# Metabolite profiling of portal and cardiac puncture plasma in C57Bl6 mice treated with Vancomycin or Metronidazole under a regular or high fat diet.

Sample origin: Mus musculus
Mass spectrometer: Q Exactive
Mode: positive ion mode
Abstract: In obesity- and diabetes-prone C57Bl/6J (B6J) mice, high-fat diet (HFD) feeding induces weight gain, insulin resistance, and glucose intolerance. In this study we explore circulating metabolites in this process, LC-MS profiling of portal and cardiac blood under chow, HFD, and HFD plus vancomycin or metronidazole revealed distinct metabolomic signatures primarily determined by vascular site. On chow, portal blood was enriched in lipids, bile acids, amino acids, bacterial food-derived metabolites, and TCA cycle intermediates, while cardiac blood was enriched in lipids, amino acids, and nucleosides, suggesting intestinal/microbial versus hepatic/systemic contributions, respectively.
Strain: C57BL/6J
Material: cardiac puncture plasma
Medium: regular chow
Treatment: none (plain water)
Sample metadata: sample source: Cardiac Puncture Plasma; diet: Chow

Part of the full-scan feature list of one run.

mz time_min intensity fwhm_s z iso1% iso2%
758.562 7.53 2.8e5 10 - - -
283.124 7.53 2.1e5 4 1 10 -
230.036 7.54 1.5e6 4 1 7 -
580.429 7.54 1.2e6 3 1 33 7
171.148 7.54 1.1e6 15 1 11 -
301.109 7.54 9.5e5 3 1 12 -
127.139 7.54 7.4e5 1 - - -
440.169 7.54 2.9e5 3 1 23 -
437.083 7.54 2.5e5 3 1 19 -
780.543 7.54 1.8e5 3 1 37 -
448.219 7.54 2.1e5 3 - - -
178.023 7.54 1.9e5 4 - - -
141.065 7.54 2.2e6 2 1 7 -
123.055 7.54 2.7e5 3 - - -
119.083 7.54 2.0e5 3 - - -
786.593 7.54 2.0e5 6 1 57 -
306.073 7.55 7.8e5 4 1 7 -
377.146 7.55 6.0e5 3 1 15 -
309.159 7.55 5.0e5 3 1 11 -
174.123 7.55 2.7e5 3 - - -
125.129 7.55 5.0e5 3 - - -
167.153 7.55 2.5e5 18 - - -
572.366 7.56 3.2e5 3 1 35 -
130.085 7.56 1.3e6 5 1 7 -
238.086 7.56 4.1e5 4 - - -
148.096 7.57 1.2e6 6 - - -
578.414 7.57 4.7e5 4 1 37 -
566.414 7.57 2.1e5 4 1 26 -
118.122 7.58 1.3e6 2 1 8 -
658.304 7.58 4.8e5 5 1 40 13
81.017 7.59 3.0e5 23 - - -
402.169 7.59 8.8e5 4 1 18 -
470.157 7.59 3.4e5 4 1 19 -
570.350 7.60 1.0e6 5 1 32 -
548.369 7.61 4.7e5 3 1 35 -
151.096 7.61 2.7e5 11 - - -
132.101 7.62 2.3e6 4 1 7 -
260.184 7.62 6.5e5 3 1 13 -
614.335 7.62 3.7e5 4 1 33 -
642.366 7.62 2.3e5 3 1 41 -
279.132 7.62 2.3e5 4 - - -
139.122 7.62 2.0e5 14 - - -
239.147 7.62 1.9e5 11 - - -
173.020 7.62 3.7e5 5 - - -
103.130 7.62 2.7e5 14 - - -
574.380 7.62 1.3e6 3 1 31 -
130.122 7.62 5.1e5 3 - - -
171.184 7.62 4.6e5 16 - - -
195.122 7.63 4.8e5 11 - - -
88.112 7.63 1.9e5 4 - - -
566.317 7.63 1.9e6 3 1 32 -
245.074 7.63 5.2e5 42 - - -
634.303 7.63 2.9e5 3 1 29 -
164.929 7.64 7.7e5 3 - - -
144.065 7.64 2.4e5 3 - - -
400.107 7.64 1.9e5 5 2 52 -
126.136 7.64 1.6e6 3 - - -
142.947 7.64 1.1e6 3 - - -
143.153 7.64 3.5e5 14 - - -
612.319 7.64 2.3e5 2 1 27 -
232.916 7.64 1.9e5 3 - - -
144.981 7.65 5.2e5 13 1 4 58
572.365 7.65 3.4e5 3 1 36 -
560.364 7.65 2.8e5 2 1 28 -
396.161 7.65 2.5e5 2 1 17 -
162.075 7.65 1.9e6 3 1 7 -
76.075 7.65 1.9e5 3 - - -
242.924 7.66 8.7e5 2 1 2 8
180.903 7.66 5.9e5 2 - - -
590.353 7.66 4.5e5 3 1 31 10
100.111 7.66 1.8e5 14 - - -
538.383 7.66 2.4e6 3 1 30 5
550.383 7.66 2.0e6 3 1 32 -
124.922 7.66 7.9e5 1 - - -
128.106 7.66 4.9e5 3 - - -
443.269 7.66 3.4e5 4 2 51 -
174.937 7.66 2.8e5 2 - - -
628.293 7.66 2.0e5 2 1 31 -
158.921 7.66 7.9e5 2 - - -
106.950 7.66 7.2e5 4 - - -
189.051 7.66 3.5e5 4 - - -
510.352 7.66 2.9e5 4 1 33 -
264.863 7.66 2.1e5 2 - - -
258.897 7.67 1.5e6 2 1 6 15
196.877 7.67 9.6e5 2 - - -
233.077 7.67 3.7e5 9 - - -
342.858 7.67 3.8e5 3 - - -
123.927 7.67 3.5e5 1 - - -
277.102 7.67 1.9e5 4 - - -
561.311 7.68 1.0e6 3 - - -
576.338 7.68 8.8e5 3 1 26 11
588.338 7.68 7.2e5 3 1 31 -
426.819 7.68 4.3e5 4 - - -
644.267 7.68 3.1e5 2 - - -
280.837 7.68 3.1e5 2 - - -
480.341 7.68 2.3e5 4 - - -
453.733 7.68 2.2e5 4 1 22 -
190.911 7.68 2.7e6 6 1 2 17
174.895 7.68 1.8e6 5 - - -
364.798 7.68 2.1e5 3 - - -
